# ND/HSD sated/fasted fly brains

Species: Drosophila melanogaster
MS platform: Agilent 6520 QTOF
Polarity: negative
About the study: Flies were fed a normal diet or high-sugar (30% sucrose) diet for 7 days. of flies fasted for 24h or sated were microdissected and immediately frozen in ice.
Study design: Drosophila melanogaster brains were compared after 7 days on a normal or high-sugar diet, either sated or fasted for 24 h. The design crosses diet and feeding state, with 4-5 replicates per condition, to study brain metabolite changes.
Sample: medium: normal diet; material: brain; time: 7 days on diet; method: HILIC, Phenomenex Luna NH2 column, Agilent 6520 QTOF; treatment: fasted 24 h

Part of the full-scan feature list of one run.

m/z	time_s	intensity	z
210.924	40	2.4e3	-
248.972	45	3.4e3	-
396.864	53	2.4e3	-
210.924	84	2.5e3	-
651.603	94	1.2e4	1
623.572	95	1.4e4	-
595.540	97	6.3e3	-
624.566	98	1.2e4	-
625.561	98	4.5e3	1
596.534	99	5.2e3	-
239.060	99	3.8e3	-
313.078	99	3.4e3	1
165.040	99	2.8e3	1
697.296	100	2.2e4	1
580.338	100	4.3e3	1
423.326	100	3.5e3	1
447.133	100	3.0e3	1
597.526	100	2.1e3	-
695.311	101	4.3e4	-
564.542	101	1.7e4	1
563.551	101	1.5e4	-
591.581	101	8.5e3	1
536.509	101	8.5e3	1
564.343	101	5.1e3	1
336.327	102	2.5e4	1
283.270	102	1.0e4	-
572.485	102	8.6e3	1
627.558	102	7.5e3	1
535.519	102	6.7e3	-
366.337	102	4.2e3	1
242.176	102	3.7e3	-
284.268	102	2.2e3	-
253.217	102	2.2e3	-
280.264	103	3.4e5	1
282.277	103	2.1e4	-
600.518	103	1.5e4	1
599.528	103	1.3e4	-
157.123	103	6.1e3	1
205.159	103	5.9e3	1
340.285	103	5.2e3	-
426.358	103	4.4e3	1
393.274	103	3.9e3	1
308.295	103	3.1e3	1
415.304	103	2.7e3	-
278.248	104	4.3e4	1
300.271	104	8.8e3	1
671.265	104	8.5e3	1
417.321	104	8.0e3	1
571.495	104	6.5e3	-
323.234	104	5.9e3	-
186.113	104	5.2e3	-
389.283	104	3.9e3	-
402.322	104	3.3e3	-
59.015	105	2.6e4	-
846.600	105	1.5e4	1
413.290	105	4.5e3	1
332.232	105	3.9e3	-
339.231	105	3.4e3	-
348.230	105	2.5e3	-
816.574	106	4.6e4	1
842.586	106	3.9e4	1
840.574	106	2.2e4	1
356.280	106	1.7e4	1
354.264	106	1.4e4	1
814.559	106	1.2e4	1
341.247	106	7.9e3	1
377.220	106	6.6e3	-
372.277	106	5.4e3	-
838.559	106	3.7e3	1
330.221	106	3.7e3	-
830.606	106	2.3e3	1
290.212	106	2.2e3	-
704.459	106	2.2e3	1
790.555	107	1.5e4	1
788.544	107	4.8e3	1
374.289	107	4.1e3	-
370.261	107	2.9e3	1
445.197	107	2.5e3	1
764.535	107	2.2e3	-
793.557	110	3.6e3	-
696.315	112	1.7e4	-
736.490	112	4.5e3	1
794.554	112	3.4e3	-
742.538	113	4.7e4	1
740.522	113	4.0e4	1
726.543	113	3.7e4	1
728.558	113	3.5e4	1
714.507	113	2.7e4	1
738.507	113	2.2e4	1
716.523	113	1.9e4	1
712.492	113	1.2e4	1
687.543	113	1.1e4	1
659.510	113	6.4e3	1
822.583	113	2.8e3	1
702.543	113	2.6e3	1
232.924	113	2.4e3	-
623.571	119	5.8e3	-
625.557	119	3.1e3	-
312.253	119	3.0e3	-
624.563	124	6.6e3	-
651.603	124	4.9e3	1
223.028	124	3.6e3	-
626.554	124	2.6e3	-
845.597	125	9.0e3	-
536.510	125	6.5e3	-
591.582	126	1.2e4	1
602.519	126	9.7e3	-
572.486	126	8.1e3	-
255.238	126	5.2e3	-
564.343	126	3.4e3	-
563.551	127	1.4e4	-
598.511	127	2.1e3	-
564.542	128	1.6e4	1
283.273	128	1.1e4	-
535.519	128	5.7e3	-
366.336	128	3.1e3	-
253.092	128	2.8e3	-
697.478	128	2.6e3	1
284.271	128	2.1e3	-
599.527	129	1.9e4	-
341.248	129	5.8e3	1
377.220	129	5.1e3	1
276.232	129	5.0e3	-
847.603	129	4.8e3	-
393.271	129	2.6e3	-
355.263	129	2.4e3	-
336.327	130	2.2e4	1
296.259	130	2.1e4	1
300.270	130	1.8e4	1
294.243	130	1.6e4	1
601.522	130	1.4e4	-
573.490	130	5.3e3	-
574.488	130	4.8e3	-
603.520	130	3.7e3	-
290.212	130	3.0e3	-
699.495	130	2.9e3	1
537.512	130	2.1e3	-
280.265	131	6.5e5	1
282.277	131	3.7e4	-
600.518	131	2.0e4	-
292.228	131	1.8e4	1
627.558	131	1.5e4	1
571.496	131	7.8e3	-
310.238	131	4.7e3	-
308.294	131	4.1e3	1
421.154	131	2.3e3	1
278.248	132	8.2e4	1
254.248	132	9.4e3	-
152.930	132	3.9e3	-
391.202	132	2.6e3	-
389.278	132	2.2e3	-
308.223	133	2.1e3	-
205.159	134	7.7e3	1
393.214	134	3.5e3	-
253.217	134	3.0e3	-
165.040	134	2.1e3	-
150.933	135	5.9e3	-
330.221	135	3.3e3	1
332.232	136	4.0e3	-
423.326	136	3.2e3	1
298.260	137	3.3e3	-
391.207	145	2.8e3	-
348.229	146	4.4e3	-
314.269	147	4.3e3	-
312.254	148	4.9e3	-
328.249	148	2.4e3	-
199.148	149	3.5e3	-
186.973	149	2.6e3	-
1015.984	153	5.6e3	1
806.988	153	5.5e3	1
966.998	154	6.4e4	1
966.001	154	5.8e4	-
955.972	154	3.7e4	1
982.992	154	2.0e4	1
996.011	154	2.0e4	1
119.036	154	1.8e4	-
999.921	154	1.7e4	1
1033.988	154	7.5e3	1
705.992	154	5.1e3	1
482.327	156	5.8e3	1
235.180	156	3.8e3	-
820.577	157	1.0e4	1
794.549	157	3.8e3	1
816.571	158	2.4e4	1
233.154	158	2.1e4	1
842.584	158	1.7e4	1
840.573	158	1.0e4	1
790.554	158	9.4e3	1
814.559	158	6.5e3	1
788.542	158	4.0e3	1
278.176	158	3.3e3	-
303.203	158	2.6e3	-
264.160	159	3.0e4	1
401.302	159	2.6e3	-
578.344	160	1.8e4	1
582.347	160	9.4e3	1
433.234	160	3.3e3	1
552.329	161	1.4e4	1
176.070	161	8.9e3	1
556.323	161	7.2e3	1
435.249	161	2.9e3	-
407.218	161	2.5e3	-
528.289	162	2.2e3	-
564.342	164	5.3e3	1
192.066	164	3.3e3	-
695.312	167	3.0e3	-
756.590	170	2.6e4	1
754.575	170	2.3e4	1
728.560	171	6.6e5	1
726.545	171	5.0e5	1
770.569	171	8.5e3	1
768.555	171	4.4e3	1
772.580	171	3.1e3	1
747.560	171	2.7e3	1
742.540	172	7.9e5	1
740.524	172	5.6e5	1
702.543	172	3.7e4	1
700.526	172	1.3e4	1
698.513	172	7.9e3	1
724.525	172	4.5e3	1
277.217	172	3.6e3	-
714.508	173	3.4e5	1
716.523	173	2.9e5	1
738.508	173	2.6e5	1
736.492	173	4.1e4	1
279.233	173	7.5e3	-
734.477	173	6.6e3	1
712.493	174	1.3e5	1
688.492	174	3.1e4	1
720.508	174	8.4e3	1
710.476	174	6.6e3	1
686.476	175	1.6e4	-
660.462	175	5.0e3	1
580.338	180	3.9e3	1
695.310	180	2.7e3	-
281.265	183	3.9e3	-
687.544	186	7.2e4	1
278.249	186	2.2e3	-
583.366	188	3.6e3	1
659.512	190	5.3e4	1
685.528	190	8.3e3	1
555.335	192	4.3e3	1
657.497	193	1.4e4	1
715.550	193	3.4e3	-
631.481	195	2.1e4	1
207.069	196	8.8e3	-
629.466	197	2.8e3	1
327.265	201	3.4e4	1
596.334	201	2.2e3	1
611.488	202	3.3e3	1
466.329	207	1.8e4	1
279.038	207	2.9e3	-
480.307	209	2.8e4	1
715.530	209	3.0e3	-
232.923	210	2.3e3	-
478.293	212	8.7e4	1
500.274	212	3.2e3	1
281.251	213	4.1e3	-
279.233	214	3.5e3	-
767.522	215	2.5e3	1
804.400	215	2.3e3	1
476.277	216	7.9e4	1
498.260	216	2.7e3	1
452.277	217	2.1e4	1
474.262	218	1.9e4	1
450.262	222	4.6e4	1
349.241	223	3.7e3	1
253.217	224	2.6e3	1
335.225	225	1.0e4	1
365.236	225	5.2e3	1
409.262	225	4.2e3	1
715.516	225	2.4e3	-
527.324	226	2.5e3	-
356.134	226	2.5e3	-
248.972	227	4.8e3	-
437.257	227	2.3e3	-
421.226	228	2.6e4	1
351.220	228	1.3e4	1
395.246	228	1.1e4	1
483.299	228	4.7e3	1
465.303	229	3.1e4	1
439.272	229	7.6e3	1
321.210	231	2.5e4	1
659.247	232	2.9e3	1
485.282	233	3.7e5	1
425.257	234	1.5e4	1
175.042	234	1.4e4	-
469.283	234	8.8e3	1
513.308	234	5.1e3	1
337.205	235	3.2e4	1
381.231	235	2.3e4	1
307.194	235	2.2e4	1
451.450	235	5.5e3	1
557.335	235	2.5e3	1
773.531	236	1.1e4	1
377.235	236	5.8e3	1
771.517	239	2.5e4	1
423.420	239	8.6e3	1
745.503	241	2.0e4	1
769.502	241	1.4e4	1
767.486	241	3.4e3	1
293.179	242	1.1e5	1
367.216	242	1.0e4	1
747.515	242	8.7e3	1
250.144	243	1.4e4	1
411.241	243	7.2e3	-
744.513	243	3.9e3	-
467.143	243	2.8e3	1
323.190	244	1.3e4	1
395.388	245	1.8e4	1
719.487	245	4.0e3	-
409.404	245	3.1e3	1
499.293	245	2.8e3	1
324.191	245	2.7e3	-
397.225	246	1.7e4	1
743.503	246	7.6e3	-
353.200	247	3.2e4	1
441.252	247	9.0e3	1
455.267	247	3.9e3	-
529.304	247	2.9e3	-
309.173	248	4.5e4	1
279.163	248	2.1e4	-
349.205	248	1.9e4	1
339.199	252	2.4e4	1
381.373	252	8.5e3	1
280.166	253	3.2e3	-
383.354	254	2.7e3	1
265.147	256	1.8e5	1
393.373	256	9.7e3	1
367.357	257	6.2e4	1
439.112	257	6.2e3	1
325.183	261	6.5e4	1
353.341	263	6.8e3	-
499.148	263	3.5e3	1
369.361	263	2.8e3	-
183.011	264	2.5e3	-
303.199	265	7.1e4	1
477.164	266	8.0e3	1
365.341	266	3.6e3	1
311.168	268	5.2e4	1
339.326	270	5.2e4	1
485.133	272	3.4e3	1
215.032	274	4.5e3	-
305.204	275	2.6e3	-
297.152	277	1.6e4	1
325.310	277	3.1e3	1
275.168	280	1.5e5	1
450.135	280	5.7e3	-
337.310	280	2.5e3	-
449.133	283	2.0e4	-
130.087	283	4.4e3	-
451.133	283	4.0e3	-
527.110	283	2.9e3	-
311.295	285	1.4e4	1
309.279	291	7.2e3	1
297.279	294	4.9e3	1
379.251	300	1.0e4	1
283.264	301	3.3e5	-
307.264	301	4.2e3	1
295.263	301	3.0e3	-
284.267	304	6.4e4	1
377.235	308	6.2e3	-
281.249	311	2.4e5	1
321.210	311	3.6e4	-
269.248	313	3.5e4	1
322.213	314	7.3e3	-
323.208	314	3.0e3	1
271.232	317	2.1e3	1
375.220	318	2.8e3	1
861.547	319	5.8e4	1
279.233	320	1.4e5	1
267.233	320	1.8e4	1
375.218	320	2.4e3	-
881.515	322	3.0e3	-
859.534	323	1.6e5	1
1041.043	323	5.5e3	1
352.223	324	2.6e3	-
255.233	325	3.8e5	1
879.499	326	2.7e3	-
351.220	327	9.4e3	-
857.518	328	1.3e5	1
277.217	328	3.5e4	1
836.536	328	6.5e3	-
837.543	331	3.1e3	1
835.531	332	1.6e4	-
253.217	334	1.5e5	1
855.502	334	4.1e4	1
349.205	335	3.4e3	-
833.518	337	3.9e4	1
831.502	337	2.1e4	1
241.217	338	3.9e4	1
294.182	339	8.9e3	-
829.486	340	4.4e3	-
853.486	341	7.2e3	1
808.505	341	4.7e3	-
295.179	341	3.4e3	-
293.179	343	5.0e4	-
251.201	344	2.2e3	-
809.512	344	2.1e3	-
807.502	347	9.3e3	-
